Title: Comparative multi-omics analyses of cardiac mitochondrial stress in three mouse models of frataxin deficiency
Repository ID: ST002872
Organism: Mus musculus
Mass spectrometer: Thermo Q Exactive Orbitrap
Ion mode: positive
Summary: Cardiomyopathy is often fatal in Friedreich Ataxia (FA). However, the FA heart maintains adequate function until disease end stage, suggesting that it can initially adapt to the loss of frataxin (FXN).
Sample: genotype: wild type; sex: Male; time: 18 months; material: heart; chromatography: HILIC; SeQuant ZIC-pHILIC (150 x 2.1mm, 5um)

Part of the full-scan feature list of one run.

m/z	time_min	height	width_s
190.123	2.27	6.7e4	13
192.138	2.27	4.3e4	40
163.075	2.27	2.7e4	10
544.334	2.29	1.7e5	15
453.210	2.29	1.5e5	11
358.244	2.29	1.0e5	13
415.254	2.29	9.3e4	11
246.153	2.31	6.7e4	10
452.278	2.31	6.3e4	22
196.118	2.31	5.9e4	8
223.154	2.31	5.6e4	13
179.092	2.31	5.5e4	8
313.181	2.31	4.3e4	9
218.139	2.31	4.0e4	13
272.258	2.31	3.5e4	9
603.300	2.31	3.0e4	14
210.170	2.33	3.2e5	10
215.125	2.33	2.9e5	10
238.201	2.33	2.2e5	9
394.296	2.33	1.5e5	13
477.231	2.33	1.0e5	14
314.217	2.33	7.3e4	13
482.325	2.33	5.5e4	26
494.324	2.33	4.1e4	13
393.209	2.35	3.4e5	10
371.228	2.35	2.4e5	10
409.184	2.35	1.6e5	9
500.307	2.35	1.6e5	14
444.369	2.35	5.8e4	21
433.205	2.35	5.6e4	12
176.107	2.37	1.8e5	10
100.112	2.37	1.6e5	33
456.280	2.37	1.6e5	12
156.138	2.37	1.5e5	17
411.222	2.37	6.8e4	10
172.133	2.37	5.3e4	26
253.165	2.37	4.9e4	8
352.233	2.37	4.5e4	10
230.248	2.37	4.1e4	15
290.142	2.37	3.4e4	8
